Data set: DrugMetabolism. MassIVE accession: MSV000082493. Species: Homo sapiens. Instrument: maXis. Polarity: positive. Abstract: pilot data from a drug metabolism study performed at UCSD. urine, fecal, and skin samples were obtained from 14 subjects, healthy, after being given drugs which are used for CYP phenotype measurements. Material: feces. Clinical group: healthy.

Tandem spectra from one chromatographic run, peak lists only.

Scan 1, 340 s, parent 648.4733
m/z 648.470|3  645.457|4  645.416|3  635.482|3  512.989|4  497.414|3  452.174|3  425.303|5  418.907|4  413.324|3  387.123|4  352.215|3  338.101|13  337.104|100  297.186|5  291.206|5  289.195|5  267.176|4  264.183|4  234.198|4  233.174|14  206.134|4  204.153|4  202.986|3  175.130|30  172.012|4  166.126|11  166.107|4  157.123|10  153.093|3  137.101|8  117.088|19  115.071|8  108.083|11  99.061|4  87.039|9.

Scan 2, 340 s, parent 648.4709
m/z 646.499|3  645.567|3  599.452|3  483.346|5  461.445|3  447.288|3  445.229|3  369.257|3  367.267|4  349.257|5  340.236|3  338.106|16  337.243|4  337.103|100  335.176|6  305.874|3  297.238|4  291.213|5  262.199|3  233.173|6  231.165|3  215.143|5  204.160|10  204.138|5  195.150|4  175.130|21  166.124|6  139.001|4  137.103|18  123.989|3  117.086|4  115.073|4  108.083|10  101.099|4  99.078|5  87.037|4.

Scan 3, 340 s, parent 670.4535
m/z 670.455|100  668.784|7  668.620|12  668.446|23  668.176|15  668.125|23  667.786|52  667.537|11  667.454|39  666.523|8  634.141|7  623.284|11  603.425|12  553.374|7  529.369|12  518.990|7  518.959|8  503.287|7  473.298|7  447.283|10  419.329|7  409.288|7  379.235|8  360.036|10  353.163|7  352.805|8  350.783|7  331.728|7  311.293|7  301.246|6  301.178|7  299.261|9  187.997|8  173.117|9  171.014|7  138.005|6.

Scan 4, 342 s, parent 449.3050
m/z 447.378|10  447.335|21  447.251|19  446.382|8  430.320|8  429.364|6  428.357|20  422.762|6  421.212|7  420.701|7  414.321|7  406.232|6  355.189|7  335.128|7  323.158|6  313.147|8  305.283|12  287.292|7  249.257|7  242.835|7  242.035|6  241.158|8  201.052|28  191.109|7  183.040|100  183.000|7  179.106|7  173.017|6  155.008|49  149.128|8  139.098|10  127.012|30  123.107|7  109.096|10  98.979|14  95.083|6.

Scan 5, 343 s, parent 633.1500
m/z 633.152|100  631.440|2  631.390|3  630.469|3  580.448|2  532.732|2  519.341|2  468.277|2  431.091|3  429.085|5  407.379|2  375.092|3  374.099|4  374.076|3  373.123|4  373.083|3  372.111|7  371.091|4  359.063|3  358.070|7  357.067|8  355.066|5  337.105|2  316.147|2  300.044|3  297.078|3  285.693|3  283.059|3  267.000|3  262.112|3  260.089|2  226.058|2  225.064|7  223.064|10  209.034|2  88.044|3.

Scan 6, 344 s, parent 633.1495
m/z 633.149|100  631.534|1  631.452|1  631.346|2  629.464|1  483.352|1  454.323|1  448.116|1  447.116|5  431.079|2  375.092|1  374.088|1  373.100|12  372.095|2  371.098|4  361.026|1  358.071|2  357.063|4  356.069|4  355.075|3  301.061|1  300.062|2  299.082|1  299.056|2  297.082|2  293.064|1  285.008|1  281.055|2  266.022|1  226.040|1  225.053|3  224.075|2  223.062|4  175.128|1  171.073|1  87.041|3.

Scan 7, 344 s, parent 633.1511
m/z 633.151|100  631.409|3  631.140|2  630.051|4  519.207|3  476.203|3  465.668|3  446.125|4  432.104|3  431.096|3  425.336|4  373.085|5  372.099|4  372.076|3  371.104|6  357.065|10  355.070|2  344.016|3  332.140|3  326.971|3  324.982|3  305.080|3  299.094|5  287.004|3  286.004|4  278.117|4  277.176|2  224.062|3  223.063|6  207.140|3  207.031|3  190.088|3  175.133|2  173.079|5  109.063|2  80.049|3.

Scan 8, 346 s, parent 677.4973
m/z 675.933|6  675.490|8  675.449|10  675.411|6  673.326|10  654.054|8  641.170|7  633.404|7  624.423|8  617.707|6  582.887|7  559.470|8  521.377|6  397.245|8  366.179|6  366.137|21  365.990|6  365.137|100  351.794|8  338.116|9  337.104|49  325.196|6  321.778|8  267.153|7  237.141|9  233.176|26  206.137|7  195.147|10  193.079|8  186.128|6  175.124|12  146.108|8  137.105|8  123.075|8  118.092|8  117.088|19.

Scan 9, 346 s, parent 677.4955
m/z 675.525|9  675.469|8  675.334|5  635.118|5  632.431|5  554.364|5  475.291|6  433.314|7  426.307|5  418.981|5  401.138|5  368.270|5  366.140|14  365.131|100  349.312|5  338.112|8  337.101|38  320.244|5  290.202|8  279.158|5  261.129|8  233.171|12  215.154|6  208.134|7  196.153|6  195.152|8  175.130|19  166.128|12  163.062|5  159.135|8  138.103|8  117.087|25  115.069|8  108.081|15  99.078|7  87.042|11.

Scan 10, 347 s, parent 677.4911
m/z 675.523|6  672.126|6  649.439|5  623.381|6  483.380|5  483.340|8  481.336|5  439.268|4  425.311|8  367.145|6  366.138|16  365.136|100  357.267|5  349.259|4  347.242|4  338.107|8  337.101|27  309.224|6  281.124|6  251.180|5  235.093|6  233.174|33  207.136|4  204.151|17  195.142|5  175.129|8  169.124|6  166.124|31  157.115|12  137.102|11  123.113|5  117.083|12  116.075|10  115.072|9  108.084|11  87.036|5.

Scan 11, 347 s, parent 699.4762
m/z 699.476|100  697.386|14  677.603|10  663.444|12  651.012|10  640.092|19  638.903|10  538.394|16  500.744|10  493.319|12  460.334|11  445.283|12  415.155|16  388.150|10  388.053|10  376.792|12  366.145|28  365.132|14  356.071|11  337.106|15  331.230|9  313.825|10  253.143|11  244.166|14  230.966|11  225.057|11  211.219|11  203.123|14  163.109|10  156.995|11  141.084|10  137.102|15  123.076|14  99.076|10  87.076|15  87.041|16.

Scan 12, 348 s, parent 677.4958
m/z 675.530|8  675.466|7  674.489|6  674.442|11  660.200|6  613.145|7  599.469|6  576.346|5  551.328|5  546.999|7  423.248|5  396.868|5  389.280|5  366.140|9  365.135|100  357.309|5  338.109|20  337.150|7  337.103|50  333.173|5  323.204|5  291.223|7  263.196|9  262.197|10  233.174|14  191.892|6  181.160|8  175.134|11  166.121|7  159.138|5  147.049|7  142.040|6  118.096|6  108.082|25  105.036|6  101.090|7.

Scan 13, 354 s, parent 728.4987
m/z 728.494|100  726.506|4  725.994|10  725.462|5  724.972|11  706.765|3  687.446|5  685.452|9  680.374|4  659.436|5  625.228|4  622.431|5  601.100|5  579.344|4  569.376|4  449.289|3  414.297|6  409.912|4  338.118|4  337.105|21  311.290|3  302.714|5  291.181|3  282.815|3  277.203|3  237.996|4  223.110|4  199.106|6  198.978|4  186.124|5  166.125|5  163.145|4  163.110|3  141.164|5  133.972|4  87.040|4.

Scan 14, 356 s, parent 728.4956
m/z 728.493|100  726.950|7  726.524|13  724.091|5  686.462|14  664.155|6  613.179|5  601.904|6  593.136|5  581.358|5  504.266|6  503.320|5  487.308|9  476.335|8  466.382|6  420.858|6  418.791|8  415.310|8  414.296|11  392.092|5  371.231|5  357.075|6  338.107|12  337.103|14  300.069|6  293.193|10  288.055|7  273.183|7  235.165|8  233.172|6  220.956|6  217.178|7  197.111|5  175.127|6  117.087|13  99.039|8.

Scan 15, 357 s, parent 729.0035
m/z 728.996|100  727.492|34  726.509|6  708.080|7  685.420|17  651.554|7  637.855|8  533.229|6  520.794|7  507.284|6  485.348|6  449.199|7  447.286|10  445.264|8  441.078|6  423.314|6  389.257|14  337.105|28  318.225|6  282.195|8  273.187|7  244.165|11  233.176|12  233.078|9  224.986|6  195.800|10  176.787|9  175.137|10  174.128|12  167.125|8  159.128|8  157.099|8  145.008|6  137.100|10  101.093|6  87.039|15.

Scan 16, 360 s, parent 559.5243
m/z 557.509|55  557.404|100  556.493|52  515.936|70  505.334|58  485.366|67  451.350|76  428.800|52  361.272|52  338.100|58  315.052|61  295.148|55  292.266|61  291.219|52  270.112|64  206.934|76  160.985|48  124.118|70.

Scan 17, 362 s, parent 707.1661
m/z 707.170|100  705.512|3  450.113|2  447.113|7  445.110|4  431.084|5  430.085|2  375.095|3  374.102|3  373.104|10  372.101|5  371.108|5  365.136|19  365.087|2  360.033|2  357.073|7  356.070|9  355.072|6  346.020|2  343.004|2  301.062|5  299.062|5  298.079|2  297.081|3  256.213|2  243.158|2  235.188|2  227.033|3  225.061|3  225.045|2  224.060|3  223.060|6  177.124|2  169.060|2  149.030|2  117.088|2.

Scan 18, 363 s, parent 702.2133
m/z 630.619|9  503.090|7  478.396|7  470.108|7  447.105|9  446.128|28  445.214|9  445.121|43  431.094|7  429.089|67  374.096|8  373.102|29  371.103|100  365.138|9  361.023|9  360.065|9  359.029|24  357.060|24  356.068|39  355.071|52  341.014|7  337.106|11  315.093|16  300.070|16  299.065|26  298.084|23  297.065|12  286.006|9  284.997|15  281.051|16  226.036|12  225.044|24  224.066|29  223.066|49  207.032|17  150.042|7.

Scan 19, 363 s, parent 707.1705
m/z 707.170|100  670.169|3  641.159|2  451.015|2  448.121|3  447.123|6  446.183|2  445.124|2  432.061|4  431.089|6  430.089|2  374.105|4  373.093|9  372.094|4  371.103|5  365.135|7  361.019|2  359.031|3  358.068|4  357.075|4  356.069|8  355.066|4  344.019|2  337.114|2  299.058|4  298.080|3  297.081|7  281.053|2  225.196|2  225.045|2  224.066|6  223.064|5  195.801|2  190.895|2  167.052|4  157.105|2.

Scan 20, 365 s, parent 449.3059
m/z 447.378|6  447.346|8  447.294|21  433.308|16  429.367|8  426.295|5  415.314|6  384.697|5  381.757|4  357.059|7  337.104|6  332.143|4  325.273|6  289.108|7  279.880|4  249.075|6  223.072|6  201.047|6  184.043|12  183.042|100  181.979|7  177.157|9  169.156|7  158.988|6  155.006|25  127.015|5  123.114|6  123.078|7  98.988|4  97.099|7  75.037|6.

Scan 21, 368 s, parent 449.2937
m/z 447.270|15  433.290|4  407.062|5  404.683|6  392.280|7  388.001|4  383.402|5  382.811|4  360.033|5  318.994|4  269.994|4  243.887|5  242.884|4  233.122|7  209.026|6  183.038|100  165.163|8  156.007|5  155.006|11  121.026|5  113.055|4.

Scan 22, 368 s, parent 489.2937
m/z 489.294|100  487.266|14  481.186|7  472.290|5  469.816|6  466.216|6  465.795|11  464.013|7  443.249|15  412.288|9  379.814|8  360.137|6  349.208|6  341.306|6  323.106|6  265.812|12  264.130|6  239.106|7  219.049|7  177.989|7  173.077|6  141.160|6  89.054|5.

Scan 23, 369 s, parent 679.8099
m/z 677.667|5  677.485|8  676.860|9  676.794|5  661.961|5  641.478|4  641.446|4  633.401|4  613.305|4  583.887|6  569.261|5  525.836|7  525.343|5  516.977|5  514.364|5  495.274|6  487.323|5  467.305|18  466.297|6  437.275|7  381.240|4  380.256|4  367.136|4  366.140|18  365.134|100  337.105|52  322.985|5  313.973|5  306.251|4  233.200|6  233.171|7  215.099|4  211.203|5  183.105|5  115.009|4  87.038|6.

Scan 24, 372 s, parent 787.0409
m/z 787.040|100  785.541|13  784.570|12  784.530|10  784.080|8  783.867|13  783.546|11  782.208|5  765.801|5  741.375|5  632.039|5  621.426|6  616.939|6  607.402|7  598.915|4  577.184|5  563.373|7  499.779|7  482.159|5  441.297|6  439.351|4  436.236|5  418.843|4  389.247|4  365.143|15  326.960|5  273.184|8  215.163|4  209.999|5  197.111|5  195.117|7  177.115|5  173.069|4  170.088|4  155.107|5  117.085|10.

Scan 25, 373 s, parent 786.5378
m/z 786.539|100  784.602|6  784.055|13  783.870|45  783.535|16  780.181|9  779.778|6  747.990|5  743.887|5  735.744|6  716.253|6  680.493|8  672.560|5  656.297|9  639.691|7  622.032|5  621.423|6  617.192|7  569.872|6  554.635|7  543.485|7  446.854|5  438.287|6  365.129|11  339.098|8  338.094|11  337.108|7  331.231|7  309.102|8  305.288|7  298.879|6  233.174|9  215.145|12  191.047|5  108.080|9  99.077|8.

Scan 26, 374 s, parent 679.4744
m/z 679.479|14  677.453|7  620.427|9  596.011|8  564.393|7  525.343|10  523.821|9  496.324|8  437.288|7  415.103|6  408.255|7  380.248|6  371.270|11  367.143|13  366.144|44  365.695|8  365.136|100  357.336|7  338.114|12  337.104|61  331.216|12  323.203|7  313.200|8  305.870|20  281.233|8  273.189|8  247.829|14  235.153|8  234.179|13  228.811|12  200.110|8  186.121|16  177.113|15  149.061|7  81.018|8  77.056|6.

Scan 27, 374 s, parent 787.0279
m/z 784.888|47  784.768|28  784.542|95  784.243|41  784.104|36  783.535|100  778.720|43  776.612|24  749.407|26  748.941|27  697.566|31  617.468|31  545.375|35  543.751|38  509.230|27  477.041|31  470.309|30  456.732|31  422.314|28  365.135|38  340.246|32  337.101|84  331.221|28  325.177|28  308.186|26  299.250|27  273.702|53  266.896|31  245.086|34  216.020|31  215.149|42  186.123|50  178.907|41  166.122|46  136.060|35  101.091|32.

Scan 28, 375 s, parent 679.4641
m/z 661.513|4  641.432|6  639.058|4  631.914|5  607.393|6  596.054|5  554.376|7  478.307|5  467.294|7  447.299|5  410.262|6  396.387|3  380.251|4  371.246|4  366.140|17  365.136|100  351.719|5  342.731|6  338.102|15  337.106|29  306.206|4  291.218|5  271.915|4  247.828|9  244.165|7  234.177|4  233.176|9  228.819|9  206.137|5  203.143|5  195.123|3  157.121|5  149.053|4  137.093|4  117.087|4  99.079|8.

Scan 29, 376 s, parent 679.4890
m/z 663.461|7  554.926|8  554.872|6  526.366|7  522.941|6  501.307|7  467.814|8  467.310|9  458.298|9  447.297|18  438.785|11  409.263|5  400.265|5  390.237|9  380.761|6  375.137|5  371.732|6  367.142|10  366.137|43  365.134|100  363.920|6  360.748|5  341.304|6  338.104|24  337.098|52  325.252|6  305.881|6  267.175|16  244.169|6  229.144|6  206.145|8  203.091|6  186.121|7  117.092|6  101.094|11  87.038|6.

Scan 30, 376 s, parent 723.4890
m/z 687.441|4  686.437|8  685.527|4  685.431|52  675.096|4  666.477|5  665.462|16  664.457|67  663.453|100  663.180|5  621.177|4  609.400|4  609.365|6  608.393|20  608.035|4  607.497|5  607.390|39  555.025|5  552.333|17  551.327|50  548.189|4  527.223|5  496.259|9  495.407|4  495.267|14  479.260|4  443.138|4  439.203|24  423.343|4  383.149|9  371.246|5  365.151|4  327.075|11  251.047|6  166.125|10  115.071|4.

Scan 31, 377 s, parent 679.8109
m/z 677.480|10  665.463|9  664.479|14  663.455|30  636.602|11  609.413|10  607.396|12  496.324|15  495.402|8  467.305|24  433.322|8  389.243|8  380.243|9  378.246|9  366.141|50  365.135|100  356.925|9  342.208|9  338.114|23  337.107|57  307.084|9  302.205|14  291.231|9  255.150|10  248.161|9  244.162|8  214.147|12  206.138|8  181.065|8  175.132|12  174.082|10  157.116|9  157.104|8  137.103|19  127.072|8  108.080|9.

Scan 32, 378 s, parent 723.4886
m/z 721.950|2  688.438|2  687.439|3  686.438|12  685.434|54  685.339|3  666.471|2  665.454|11  664.461|48  664.156|2  663.456|100  663.347|2  662.400|2  638.578|2  611.405|2  610.395|2  609.394|4  608.397|20  607.393|57  552.332|11  551.328|35  526.190|2  521.978|2  497.274|3  496.280|5  495.265|37  440.208|2  440.177|2  439.202|8  437.230|2  383.140|4  328.077|3  327.076|2  117.090|3  115.070|2  101.092|2.

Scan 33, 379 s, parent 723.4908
m/z 704.448|1  687.438|3  686.445|10  685.437|32  685.348|1  665.465|12  664.456|42  664.371|1  663.454|100  663.324|1  609.396|3  608.395|15  607.394|37  553.336|5  552.334|11  551.328|35  549.338|1  496.265|7  495.266|20  440.251|1  440.220|1  439.202|4  383.142|3  365.140|1  363.173|1  327.074|1  317.894|1  175.131|1  115.069|1.

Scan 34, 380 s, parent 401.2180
m/z 399.348|10  399.315|10  399.196|6  391.710|8  391.199|5  390.701|8  389.708|10  382.201|7  381.707|11  378.683|8  378.000|26  368.998|17  367.991|17  367.005|5  360.707|14  360.190|16  358.021|7  355.671|6  354.673|5  354.176|26  353.672|12  353.224|6  353.181|32  352.679|100  345.160|7  340.657|7  328.986|6  327.979|5  325.985|7  299.162|8  234.831|7  199.075|5  187.015|6  163.074|12  115.963|8  97.100|5.

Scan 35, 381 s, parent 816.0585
m/z 816.061|100  814.556|5  813.806|4  813.636|4  813.568|9  813.377|5  813.110|3  811.980|4  798.368|4  788.820|4  695.413|4  664.461|7  663.459|8  525.885|5  524.902|5  467.314|4  448.291|3  447.285|3  405.291|4  403.147|4  372.258|4  371.103|4  340.229|4  326.916|4  299.054|5  281.047|4  262.194|6  247.826|5  215.146|4  214.138|4  206.137|4  175.136|5  150.045|4  117.086|5  115.072|3  101.093|4.

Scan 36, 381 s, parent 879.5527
m/z 840.997|6  839.145|7  835.816|4  832.969|4  823.220|6  822.895|5  816.034|4  805.982|5  783.353|5  781.022|4  763.020|4  664.450|4  515.377|4  489.317|5  433.266|5  410.976|4  365.133|4  319.017|4  309.120|6  278.995|5  218.110|13  217.197|5  217.105|100  214.111|10  213.102|5  213.073|5  212.114|5  191.109|4  130.116|6  117.085|5  108.081|8.

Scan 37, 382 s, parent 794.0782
m/z 773.393|10  755.336|10  749.932|9  663.458|21  599.413|13  553.087|9  484.362|10  483.360|12  425.282|12  367.264|10  337.100|9  330.241|9  320.743|11  320.232|11  311.735|9  291.220|39  289.194|13  262.191|26  234.174|9  233.174|58  224.168|10  204.152|30  175.130|100  166.123|15  159.140|10  158.126|12  157.121|20  137.105|31  133.083|18  117.086|50  115.070|14  108.080|50  101.092|20  99.077|21  87.037|13  81.065|9.

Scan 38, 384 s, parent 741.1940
m/z 686.843|4  607.391|6  506.107|8  505.101|23  504.113|26  503.109|76  433.301|7  431.084|17  430.094|19  429.087|44  418.044|5  417.029|7  416.039|10  415.033|23  360.036|14  359.030|24  357.073|13  356.071|10  355.067|31  342.017|11  301.056|16  300.060|34  299.060|100  296.102|11  295.100|5  286.014|6  285.010|8  284.036|5  282.051|10  281.050|31  240.093|4  239.095|37  225.041|11  221.081|5  167.052|12  149.041|12.

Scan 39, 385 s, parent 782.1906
m/z 782.182|100  780.396|11  768.438|12  749.989|11  664.473|12  663.445|15  447.121|16  446.116|20  445.120|18  439.201|20  437.231|15  431.085|12  430.089|12  403.264|12  374.099|12  373.095|23  371.107|19  361.022|11  360.071|16  358.072|10  355.071|42  352.142|11  340.020|14  337.104|15  308.827|11  301.063|13  299.057|10  297.089|20  268.998|10  234.176|11  232.167|12  225.058|18  223.060|22  175.129|21  166.129|11  117.089|12.

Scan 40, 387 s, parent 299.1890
m/z 261.213|96  259.041|56  257.087|53  253.160|100  234.893|49  219.969|42  217.887|56  215.841|42  213.160|51  210.882|36  160.902|44  134.066|53  123.078|58.
